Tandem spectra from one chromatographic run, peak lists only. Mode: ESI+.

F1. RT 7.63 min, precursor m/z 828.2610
149.025 → 19
157.052 → 12
207.066 → 57
265.108 → 100
381.118 → 95
382.122 → 13
471.161 → 14
471.183 → 9
587.167 → 8
828.261 → 8

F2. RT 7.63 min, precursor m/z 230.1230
103.057 → 5
105.067 → 5
130.032 → 12
130.064 → 34
130.074 → 12
131.044 → 7
131.050 → 14
148.077 → 100
149.080 → 6
149.088 → 7

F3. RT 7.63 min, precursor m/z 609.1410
207.067 → 21
229.047 → 100
265.107 → 15
403.097 → 10
413.120 → 54
413.136 → 29
414.128 → 11
435.105 → 41
436.106 → 10
461.143 → 30

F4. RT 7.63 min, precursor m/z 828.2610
175.060 → 11
207.065 → 40
265.108 → 100
266.109 → 10
381.116 → 58
382.125 → 8
413.131 → 12
471.166 → 12
587.176 → 19
828.264 → 8

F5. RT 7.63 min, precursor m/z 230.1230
102.033 → 9
103.055 → 20
120.082 → 8
128.068 → 9
130.030 → 15
130.066 → 45
131.043 → 12
131.049 → 30
148.039 → 10
148.077 → 100

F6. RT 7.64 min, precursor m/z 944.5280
421.348 → 15
422.351 → 24
423.353 → 21
439.357 → 45
440.361 → 100
441.363 → 70
442.364 → 25
598.386 → 15
600.388 → 19
798.468 → 16

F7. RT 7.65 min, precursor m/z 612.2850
207.067 → 38
211.095 → 50
265.101 → 35
265.110 → 86
351.259 → 35
423.207 → 100
424.208 → 90
437.206 → 30
438.222 → 42
490.237 → 34

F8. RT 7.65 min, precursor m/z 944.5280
421.349 → 16
422.353 → 28
423.357 → 17
439.361 → 50
440.361 → 100
441.363 → 57
442.368 → 22
598.380 → 14
599.381 → 21
600.391 → 17

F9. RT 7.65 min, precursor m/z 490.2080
149.020 → 74
162.137 → 67
217.051 → 93
229.163 → 100
267.128 → 64
328.140 → 64
445.346 → 67
472.198 → 80
472.347 → 93
490.213 → 90

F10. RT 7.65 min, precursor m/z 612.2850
207.066 → 46
208.072 → 28
265.112 → 100
266.119 → 67
335.219 → 30
390.325 → 29
423.194 → 36
424.212 → 82
438.230 → 27
475.154 → 29

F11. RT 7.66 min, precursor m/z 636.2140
149.024 → 3
207.066 → 12
208.067 → 1
247.093 → 1
265.109 → 1
355.081 → 9
413.123 → 100
414.126 → 20
543.152 → 1

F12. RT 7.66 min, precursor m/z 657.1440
245.021 → 100
245.042 → 37
265.106 → 25
285.076 → 29
446.209 → 25
559.146 → 34
581.089 → 72
582.096 → 29
582.116 → 22
640.356 → 21

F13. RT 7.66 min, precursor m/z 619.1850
149.020 → 3
149.028 → 4
171.067 → 3
189.055 → 4
207.066 → 21
247.095 → 2
297.036 → 3
355.081 → 29
413.122 → 100
414.126 → 19

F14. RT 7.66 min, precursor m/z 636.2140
149.024 → 2
171.067 → 2
207.065 → 14
265.109 → 2
297.040 → 1
355.082 → 8
356.084 → 1
413.123 → 100
414.126 → 20
543.161 → 1

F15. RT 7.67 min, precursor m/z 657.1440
207.067 → 57
245.022 → 97
245.040 → 67
265.107 → 25
265.118 → 29
451.073 → 51
462.175 → 18
559.146 → 21
581.098 → 100
582.102 → 32

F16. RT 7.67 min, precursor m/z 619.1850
149.024 → 4
171.066 → 2
189.056 → 3
207.066 → 19
208.069 → 2
297.040 → 3
355.081 → 28
356.085 → 4
413.122 → 100
414.126 → 18

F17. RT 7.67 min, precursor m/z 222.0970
91.055 → 3
115.055 → 3
123.048 → 5
165.075 → 4
192.080 → 4
206.096 → 14
206.110 → 3
207.105 → 100
208.109 → 16
208.123 → 5

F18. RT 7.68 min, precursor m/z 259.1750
91.055 → 44
105.080 → 36
129.070 → 100
129.078 → 37
131.078 → 37
131.087 → 49
147.115 → 36
190.087 → 37
203.084 → 49
245.118 → 41

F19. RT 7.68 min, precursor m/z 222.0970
123.043 → 5
165.069 → 4
181.095 → 3
191.067 → 2
192.087 → 5
205.069 → 3
206.091 → 6
206.100 → 15
207.105 → 100
208.109 → 18

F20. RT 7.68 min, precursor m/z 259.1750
79.057 → 38
91.055 → 44
95.091 → 29
117.073 → 74
119.086 → 69
128.063 → 37
131.084 → 45
145.101 → 43
147.120 → 30
204.087 → 100

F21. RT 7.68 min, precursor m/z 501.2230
149.022 → 24
189.019 → 21
195.102 → 16
207.065 → 21
215.106 → 14
314.180 → 15
335.223 → 100
336.222 → 17
353.243 → 34
402.165 → 15

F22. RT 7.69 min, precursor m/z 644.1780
207.069 → 54
229.048 → 64
229.070 → 37
230.053 → 29
247.098 → 28
265.101 → 66
265.114 → 30
355.086 → 56
413.122 → 100
471.174 → 53

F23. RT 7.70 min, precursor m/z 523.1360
131.088 → 49
149.027 → 64
157.098 → 57
179.029 → 61
179.042 → 55
207.064 → 100
250.099 → 58
265.113 → 77
365.142 → 52
506.289 → 83

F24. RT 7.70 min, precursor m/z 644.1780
149.025 → 25
157.051 → 40
207.069 → 79
229.050 → 41
230.058 → 52
247.094 → 34
265.106 → 76
355.092 → 28
413.125 → 100
587.175 → 23

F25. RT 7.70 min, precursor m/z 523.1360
128.114 → 39
149.025 → 73
162.062 → 38
207.068 → 37
215.175 → 35
265.114 → 100
335.297 → 50
395.135 → 40
405.212 → 41
406.222 → 45

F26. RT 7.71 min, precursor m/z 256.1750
184.111 → 9
185.121 → 100
186.126 → 9
198.129 → 55
199.136 → 56
201.099 → 8
212.141 → 30
213.146 → 19
213.161 → 20
227.166 → 15

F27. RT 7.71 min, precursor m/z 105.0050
50.019 → 8
77.037 → 48
77.043 → 100
78.049 → 10
79.058 → 14
102.042 → 5

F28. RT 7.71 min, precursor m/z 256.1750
185.120 → 100
186.122 → 10
198.128 → 56
199.136 → 41
200.137 → 7
212.141 → 37
212.152 → 12
213.152 → 56
214.153 → 9
227.166 → 11

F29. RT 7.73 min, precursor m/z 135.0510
65.038 → 9
77.041 → 18
78.047 → 4
79.053 → 6
79.059 → 4
91.055 → 100
92.061 → 8
105.069 → 7
105.077 → 6
115.055 → 45

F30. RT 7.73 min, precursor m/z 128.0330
76.030 → 5
77.038 → 2
77.044 → 3
78.048 → 18
102.047 → 100
103.048 → 4
103.054 → 3
126.048 → 14

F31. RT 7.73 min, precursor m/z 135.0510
65.037 → 4
65.042 → 8
77.038 → 15
77.044 → 7
91.055 → 100
92.060 → 5
105.071 → 10
115.055 → 27
116.064 → 5
119.041 → 4

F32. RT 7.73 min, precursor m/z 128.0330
76.024 → 1
76.031 → 1
77.038 → 3
78.048 → 17
98.017 → 2
101.033 → 2
101.042 → 2
102.047 → 100
103.049 → 3
126.047 → 20

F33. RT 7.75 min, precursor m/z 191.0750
91.054 → 50
115.054 → 72
115.062 → 24
116.063 → 14
117.073 → 97
119.083 → 17
151.054 → 100
163.111 → 14
189.071 → 26
191.073 → 20

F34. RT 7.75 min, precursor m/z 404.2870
276.236 → 30
277.240 → 7
303.249 → 6
304.243 → 32
304.259 → 12
321.258 → 21
322.240 → 74
322.257 → 100
323.245 → 10
323.262 → 14

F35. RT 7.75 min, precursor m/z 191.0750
91.058 → 59
105.079 → 16
107.092 → 23
115.049 → 18
115.057 → 61
117.074 → 47
118.078 → 18
123.083 → 14
151.055 → 100
191.078 → 61

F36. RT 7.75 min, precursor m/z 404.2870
260.140 → 3
276.235 → 5
303.246 → 7
304.244 → 17
304.262 → 6
321.245 → 8
321.257 → 20
322.252 → 100
323.240 → 7
323.270 → 7

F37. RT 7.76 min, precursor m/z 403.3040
149.024 → 1
303.244 → 45
304.246 → 6
321.254 → 100
322.233 → 2
322.256 → 15

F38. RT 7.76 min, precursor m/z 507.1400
149.022 → 8
149.031 → 6
189.054 → 5
207.065 → 19
229.045 → 3
265.106 → 100
266.109 → 9
266.121 → 3
283.096 → 5
448.313 → 5

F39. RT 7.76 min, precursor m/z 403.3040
276.230 → 1
303.242 → 43
304.244 → 6
321.252 → 100
321.275 → 2
322.237 → 6
322.255 → 15
322.271 → 3

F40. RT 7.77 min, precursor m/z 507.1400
149.028 → 5
182.058 → 2
207.067 → 23
208.064 → 2
243.064 → 2
265.107 → 100
266.109 → 8
283.091 → 4
448.300 → 3
449.124 → 3

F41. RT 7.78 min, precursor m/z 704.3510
146.061 → 16
207.067 → 16
274.117 → 36
274.128 → 14
292.123 → 14
292.140 → 20
310.147 → 20
455.190 → 100
456.198 → 47
704.356 → 30

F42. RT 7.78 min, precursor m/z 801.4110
116.074 → 7
274.117 → 9
437.182 → 49
438.180 → 4
507.229 → 3
552.245 → 100
553.249 → 22
686.355 → 9
687.369 → 4
801.409 → 18

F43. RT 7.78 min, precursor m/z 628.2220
149.025 → 12
170.114 → 4
207.065 → 63
228.160 → 16
256.156 → 6
265.108 → 5
297.040 → 4
355.079 → 14
413.122 → 100
414.127 → 19

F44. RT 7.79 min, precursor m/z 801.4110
207.064 → 6
274.121 → 16
437.182 → 56
552.244 → 100
552.273 → 10
553.247 → 39
686.355 → 6
784.416 → 8
784.448 → 5
801.413 → 27

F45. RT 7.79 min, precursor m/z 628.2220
149.019 → 6
149.026 → 13
170.123 → 7
207.066 → 69
215.092 → 7
228.159 → 10
265.104 → 6
355.083 → 19
413.123 → 100
414.129 → 22

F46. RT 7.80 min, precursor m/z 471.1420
149.023 → 87
189.055 → 100
190.058 → 14
207.067 → 78
247.100 → 14
297.040 → 94
298.044 → 15
339.086 → 9
355.082 → 93
356.086 → 17

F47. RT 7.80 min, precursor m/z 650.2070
113.106 → 6
149.023 → 6
229.048 → 16
265.114 → 10
445.220 → 5
453.117 → 11
479.131 → 34
551.118 → 100
552.113 → 13
552.133 → 10

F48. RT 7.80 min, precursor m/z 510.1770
149.025 → 100
204.070 → 12
207.067 → 51
215.053 → 64
297.031 → 12
297.042 → 25
297.055 → 12
339.087 → 11
355.084 → 56
410.128 → 33

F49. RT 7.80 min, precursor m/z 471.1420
149.024 → 80
189.055 → 91
207.066 → 57
247.096 → 14
297.041 → 100
298.044 → 9
339.087 → 8
355.082 → 79
356.086 → 13
413.125 → 10

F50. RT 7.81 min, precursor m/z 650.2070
207.062 → 12
229.050 → 14
265.116 → 7
379.151 → 5
453.120 → 13
479.133 → 9
551.121 → 100
552.114 → 15
552.140 → 5
563.396 → 5

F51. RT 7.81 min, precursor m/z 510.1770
149.024 → 100
186.055 → 15
207.064 → 31
215.050 → 33
215.060 → 34
262.112 → 14
297.040 → 46
339.089 → 14
355.080 → 60
410.124 → 26

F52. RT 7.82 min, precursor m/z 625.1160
157.062 → 21
207.065 → 50
215.091 → 100
229.052 → 20
247.100 → 25
265.107 → 45
363.113 → 25
532.133 → 24
559.289 → 21
583.278 → 23

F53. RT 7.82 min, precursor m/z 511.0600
149.023 → 100
150.029 → 9
189.053 → 13
207.066 → 15
215.052 → 80
297.038 → 31
339.090 → 11
355.084 → 32
356.081 → 7
428.375 → 7

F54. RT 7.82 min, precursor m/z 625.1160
157.047 → 26
207.066 → 53
208.066 → 30
215.096 → 100
265.117 → 29
312.262 → 26
401.316 → 41
452.329 → 25
500.773 → 29
584.308 → 27

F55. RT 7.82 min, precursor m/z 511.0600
121.034 → 12
149.024 → 100
189.055 → 14
207.068 → 24
215.055 → 93
297.038 → 29
298.046 → 14
319.219 → 9
355.083 → 42
413.125 → 9

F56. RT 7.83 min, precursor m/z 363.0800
99.005 → 1
121.029 → 5
149.023 → 100
150.026 → 5
157.051 → 4
189.055 → 11
189.063 → 3
190.058 → 1
207.065 → 20
208.076 → 2

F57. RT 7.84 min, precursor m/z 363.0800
99.006 → 2
121.029 → 5
149.024 → 100
150.028 → 7
189.055 → 14
190.071 → 1
207.065 → 18
207.077 → 5
208.070 → 3

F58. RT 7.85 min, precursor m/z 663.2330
149.024 → 15
207.066 → 32
208.071 → 11
215.093 → 100
216.096 → 26
265.108 → 52
266.112 → 24
421.141 → 6
422.158 → 8
663.235 → 6

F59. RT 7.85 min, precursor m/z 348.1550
81.076 → 56
83.083 → 59
91.057 → 100
98.022 → 65
136.115 → 68
149.027 → 55
193.054 → 53
195.113 → 57
219.080 → 61
330.217 → 54

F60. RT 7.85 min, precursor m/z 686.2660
100.112 → 100
100.119 → 43
207.064 → 58
215.097 → 25
256.151 → 21
265.104 → 39
265.114 → 36
266.113 → 18
559.273 → 16
686.262 → 31

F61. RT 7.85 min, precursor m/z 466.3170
149.023 → 26
207.071 → 39
257.201 → 32
333.959 → 19
367.233 → 65
368.246 → 31
369.253 → 100
369.275 → 21
384.258 → 43
384.280 → 21

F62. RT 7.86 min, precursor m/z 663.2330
149.025 → 18
157.051 → 8
207.065 → 43
208.067 → 7
215.092 → 100
216.098 → 32
265.108 → 68
266.112 → 37
421.145 → 7
422.152 → 18

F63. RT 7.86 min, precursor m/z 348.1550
91.060 → 59
136.113 → 100
194.124 → 36
207.077 → 32
211.206 → 55
220.181 → 28
230.084 → 28
266.217 → 37
267.221 → 42
288.202 → 33

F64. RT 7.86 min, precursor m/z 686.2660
100.112 → 100
100.121 → 21
207.067 → 38
256.154 → 19
265.114 → 18
454.125 → 12
456.946 → 12
464.204 → 12
583.051 → 12
686.260 → 24

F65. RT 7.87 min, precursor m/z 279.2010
67.053 → 2
79.054 → 3
81.070 → 10
81.074 → 3
93.071 → 2
95.085 → 10
107.087 → 5
173.051 → 3
201.047 → 100
202.051 → 12

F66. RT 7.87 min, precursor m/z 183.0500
115.055 → 41
127.060 → 20
128.062 → 37
129.070 → 22
152.062 → 15
153.072 → 100
154.075 → 42
155.086 → 25
165.070 → 51
168.057 → 31

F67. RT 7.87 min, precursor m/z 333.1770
93.072 → 18
119.092 → 23
147.120 → 17
149.026 → 61
190.161 → 100
223.109 → 22
230.110 → 21
235.103 → 20
245.144 → 19
252.069 → 19

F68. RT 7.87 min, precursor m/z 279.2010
81.070 → 6
81.077 → 4
93.073 → 3
95.084 → 7
107.085 → 4
121.101 → 3
131.089 → 3
173.055 → 5
201.047 → 100
202.049 → 6

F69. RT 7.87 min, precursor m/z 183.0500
115.054 → 64
127.054 → 51
128.062 → 36
129.073 → 24
153.071 → 100
153.082 → 23
154.079 → 57
155.084 → 48
155.092 → 22
165.071 → 75

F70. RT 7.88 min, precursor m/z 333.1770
133.104 → 27
134.097 → 28
148.082 → 32
149.023 → 30
175.121 → 32
188.995 → 28
190.161 → 100
204.975 → 46
257.174 → 44
333.181 → 64

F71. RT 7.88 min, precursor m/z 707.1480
179.038 → 11
207.064 → 15
229.049 → 12
413.119 → 8
413.137 → 5
609.156 → 6
619.174 → 11
619.195 → 10
620.194 → 5
707.158 → 100

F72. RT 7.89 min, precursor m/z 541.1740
117.093 → 72
129.053 → 39
149.026 → 32
189.054 → 51
207.065 → 30
297.040 → 26
339.092 → 26
355.082 → 100
356.082 → 44
413.126 → 57

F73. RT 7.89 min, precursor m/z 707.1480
120.069 → 16
149.026 → 17
179.028 → 31
207.062 → 21
207.073 → 17
229.050 → 20
413.130 → 28
435.105 → 16
619.181 → 100
620.185 → 35

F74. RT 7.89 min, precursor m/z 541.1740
117.091 → 48
129.056 → 36
149.022 → 35
175.136 → 19
189.055 → 31
207.069 → 35
229.067 → 20
355.081 → 100
413.119 → 56
413.139 → 24

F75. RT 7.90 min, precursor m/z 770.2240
207.066 → 85
208.071 → 9
363.105 → 8
381.118 → 28
413.123 → 100
414.127 → 19
569.165 → 8
587.177 → 20
619.181 → 71
620.184 → 20

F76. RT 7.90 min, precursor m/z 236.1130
135.121 → 1
143.084 → 3
205.090 → 2
206.094 → 3
207.102 → 2
208.113 → 9
209.114 → 2
220.115 → 10
221.120 → 100
222.124 → 16

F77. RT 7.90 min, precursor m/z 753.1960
149.025 → 19
207.066 → 93
355.085 → 8
363.112 → 10
381.123 → 23
413.123 → 100
414.133 → 17
569.166 → 8
587.178 → 11
619.185 → 50

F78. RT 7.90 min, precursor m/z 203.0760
91.054 → 59
105.070 → 62
115.054 → 25
117.081 → 24
119.087 → 100
129.071 → 51
141.069 → 73
142.079 → 81
157.104 → 24
160.088 → 32

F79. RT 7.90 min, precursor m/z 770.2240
149.022 → 8
207.067 → 87
208.070 → 8
363.112 → 7
381.121 → 24
413.124 → 100
414.135 → 7
587.177 → 17
619.181 → 56
620.187 → 15

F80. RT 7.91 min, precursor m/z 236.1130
206.091 → 3
206.102 → 3
207.104 → 3
208.105 → 2
208.113 → 3
220.112 → 5
220.120 → 3
221.121 → 100
222.125 → 7
222.135 → 3

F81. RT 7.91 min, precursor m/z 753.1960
149.025 → 10
207.066 → 100
363.104 → 12
381.119 → 17
413.122 → 96
414.127 → 25
561.144 → 6
587.181 → 11
619.184 → 55
620.187 → 19

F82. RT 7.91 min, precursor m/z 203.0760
91.056 → 48
105.070 → 70
105.077 → 50
115.055 → 36
119.083 → 42
141.068 → 53
141.076 → 36
142.076 → 100
145.067 → 83
160.091 → 62

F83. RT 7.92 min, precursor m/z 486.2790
83.089 → 10
100.112 → 100
103.051 → 12
133.105 → 10
149.136 → 10
196.032 → 11
231.222 → 13
339.165 → 28
363.140 → 11
486.277 → 16

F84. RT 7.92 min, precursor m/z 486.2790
100.115 → 100
101.064 → 9
207.074 → 8
247.057 → 12
265.112 → 11
296.137 → 8
339.152 → 8
363.133 → 36
364.145 → 20
401.266 → 9

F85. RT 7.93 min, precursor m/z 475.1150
121.031 → 8
149.023 → 100
150.025 → 8
189.061 → 10
207.067 → 36
207.080 → 8
251.070 → 50
297.040 → 90
309.109 → 14
355.086 → 27

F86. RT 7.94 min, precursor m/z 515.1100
149.025 → 49
207.069 → 97
215.105 → 31
229.052 → 100
249.122 → 25
265.110 → 29
282.073 → 25
327.133 → 26
372.283 → 24
418.310 → 36

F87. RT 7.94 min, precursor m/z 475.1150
149.025 → 100
207.069 → 48
229.047 → 5
251.072 → 50
251.082 → 14
252.071 → 7
297.040 → 55
298.043 → 9
309.112 → 19
355.084 → 17

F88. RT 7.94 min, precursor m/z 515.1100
101.122 → 43
207.063 → 58
207.073 → 41
229.047 → 100
229.060 → 45
264.075 → 79
305.093 → 49
310.218 → 48
383.176 → 33
423.226 → 31

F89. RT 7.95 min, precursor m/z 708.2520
149.021 → 44
207.070 → 52
265.106 → 91
453.122 → 32
484.185 → 38
484.216 → 38
609.151 → 100
609.172 → 56
690.395 → 31
691.304 → 33

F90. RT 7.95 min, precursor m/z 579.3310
149.023 → 64
149.031 → 31
153.109 → 7
189.055 → 9
207.067 → 100
208.070 → 10
265.111 → 13
297.055 → 15
355.083 → 12
413.128 → 19

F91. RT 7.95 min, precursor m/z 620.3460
149.023 → 29
207.060 → 31
207.070 → 19
227.129 → 81
227.139 → 29
397.220 → 60
398.233 → 29
415.232 → 100
567.333 → 22
620.344 → 41

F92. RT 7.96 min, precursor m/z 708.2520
79.060 → 26
149.022 → 45
207.066 → 56
229.050 → 40
265.108 → 97
362.152 → 27
414.136 → 27
472.234 → 29
485.219 → 35
609.163 → 100

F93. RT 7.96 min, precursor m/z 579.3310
149.024 → 58
189.056 → 5
207.066 → 100
208.067 → 9
297.044 → 5
355.084 → 15
356.090 → 4
413.121 → 13
413.135 → 7
414.126 → 4

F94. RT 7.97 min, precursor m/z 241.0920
91.056 → 12
170.096 → 8
171.081 → 12
171.105 → 12
184.116 → 11
185.122 → 100
200.102 → 9
200.113 → 15
227.078 → 10
227.168 → 9

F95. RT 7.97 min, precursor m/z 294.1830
107.093 → 34
109.109 → 34
119.086 → 32
121.102 → 58
147.119 → 77
175.113 → 100
175.120 → 49
203.108 → 59
264.175 → 39
278.195 → 33

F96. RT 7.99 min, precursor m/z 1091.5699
293.068 → 27
295.081 → 47
311.078 → 100
423.356 → 31
423.374 → 22
441.373 → 85
442.377 → 47
469.096 → 46
599.396 → 50
1091.563 → 27

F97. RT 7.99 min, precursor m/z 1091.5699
163.063 → 29
277.070 → 47
295.083 → 100
311.074 → 60
311.085 → 28
312.086 → 23
441.363 → 23
441.380 → 48
469.092 → 24
599.396 → 26

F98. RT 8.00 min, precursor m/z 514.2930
83.088 → 8
100.112 → 100
101.116 → 4
111.045 → 4
119.086 → 49
133.068 → 4
135.080 → 6
135.088 → 5
207.063 → 4
351.108 → 3

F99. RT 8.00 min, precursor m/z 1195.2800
413.135 → 5
601.132 → 11
617.106 → 100
617.154 → 4
618.109 → 25
618.134 → 9
619.112 → 3
823.171 → 3
1029.202 → 8
1029.228 → 3

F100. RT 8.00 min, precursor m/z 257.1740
131.051 → 22
158.072 → 21
185.118 → 22
186.130 → 35
199.136 → 29
200.137 → 47
200.147 → 54
213.148 → 100
214.148 → 22
228.169 → 30

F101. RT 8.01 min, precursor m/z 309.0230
91.055 → 29
105.070 → 52
119.083 → 55
121.102 → 30
123.125 → 45
125.094 → 31
125.106 → 30
133.099 → 35
153.089 → 50
200.069 → 100

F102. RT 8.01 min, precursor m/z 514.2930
83.086 → 5
100.112 → 100
119.085 → 40
120.089 → 3
135.075 → 3
135.085 → 4
202.096 → 2
281.140 → 3
351.092 → 3
514.287 → 3

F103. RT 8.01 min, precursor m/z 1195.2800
207.063 → 3
581.380 → 3
601.126 → 9
617.103 → 100
618.107 → 28
619.087 → 4
619.122 → 3
783.158 → 3
1029.223 → 23
1186.961 → 3

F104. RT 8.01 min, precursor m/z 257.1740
158.063 → 15
186.121 → 44
199.136 → 19
200.135 → 43
200.144 → 49
212.148 → 22
213.146 → 100
227.156 → 31
227.166 → 53
228.172 → 29

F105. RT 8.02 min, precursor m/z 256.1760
185.120 → 23
197.124 → 5
198.127 → 20
198.139 → 8
199.136 → 54
200.146 → 12
212.144 → 100
213.151 → 26
226.161 → 35
227.165 → 13

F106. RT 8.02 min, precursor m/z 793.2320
149.025 → 8
207.068 → 45
208.069 → 9
265.103 → 5
355.085 → 7
413.119 → 23
413.136 → 10
569.157 → 6
569.179 → 5
793.239 → 100

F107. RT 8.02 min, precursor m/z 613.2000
111.049 → 72
189.057 → 65
207.062 → 73
207.077 → 66
229.047 → 100
247.093 → 86
258.156 → 89
265.101 → 97
385.183 → 78
439.148 → 74

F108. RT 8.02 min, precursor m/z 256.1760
185.124 → 15
198.129 → 28
199.136 → 57
212.145 → 100
213.151 → 23
214.157 → 10
226.159 → 57
227.166 → 49
228.172 → 11
241.180 → 9

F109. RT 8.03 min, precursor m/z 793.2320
149.022 → 8
157.055 → 4
207.068 → 44
247.097 → 4
265.105 → 7
355.091 → 5
413.128 → 40
569.170 → 13
735.210 → 4
793.244 → 100

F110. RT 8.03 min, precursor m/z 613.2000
115.041 → 68
157.048 → 94
207.067 → 99
229.049 → 100
229.065 → 74
247.091 → 45
321.096 → 50
367.716 → 47
481.256 → 42
527.152 → 91

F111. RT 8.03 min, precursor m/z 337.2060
174.062 → 30
174.070 → 60
207.153 → 11
256.144 → 100
276.229 → 10
291.239 → 15
291.252 → 20
292.251 → 8
319.237 → 17
319.316 → 8

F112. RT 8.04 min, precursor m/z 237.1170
91.053 → 41
105.070 → 60
107.086 → 87
119.085 → 56
121.102 → 100
131.084 → 40
144.093 → 40
149.096 → 29
177.126 → 54
222.124 → 74

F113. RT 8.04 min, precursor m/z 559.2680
117.090 → 17
149.026 → 24
171.007 → 18
207.062 → 25
229.047 → 23
335.217 → 84
335.235 → 29
393.260 → 100
394.266 → 19
541.284 → 22

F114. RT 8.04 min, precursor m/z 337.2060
133.103 → 4
136.116 → 4
174.067 → 57
179.120 → 5
248.236 → 4
256.145 → 100
291.241 → 12
319.241 → 28
319.315 → 7
320.250 → 7

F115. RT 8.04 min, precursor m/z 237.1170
91.056 → 60
93.069 → 53
105.072 → 72
107.088 → 96
119.086 → 79
121.105 → 70
135.088 → 35
159.117 → 67
177.130 → 53
222.122 → 100

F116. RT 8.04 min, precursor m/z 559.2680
117.095 → 13
149.027 → 19
175.133 → 16
229.044 → 23
247.060 → 10
335.221 → 45
335.237 → 11
336.223 → 14
393.262 → 100
394.269 → 27

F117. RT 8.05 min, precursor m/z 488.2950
83.088 → 11
91.051 → 4
100.111 → 100
101.119 → 12
149.020 → 8
149.032 → 5
157.059 → 5
207.042 → 6
429.300 → 7
445.284 → 6

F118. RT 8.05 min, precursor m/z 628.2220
149.024 → 16
180.102 → 26
207.066 → 67
238.139 → 13
238.153 → 10
256.157 → 100
257.155 → 10
355.086 → 10
413.126 → 17
414.125 → 11

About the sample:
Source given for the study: cover crops
Preparation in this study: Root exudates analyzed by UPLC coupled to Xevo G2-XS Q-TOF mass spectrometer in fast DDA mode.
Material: root exudate
Project: CoverCrop RootExudates LCMS/MS DDA
Tags: cover crops
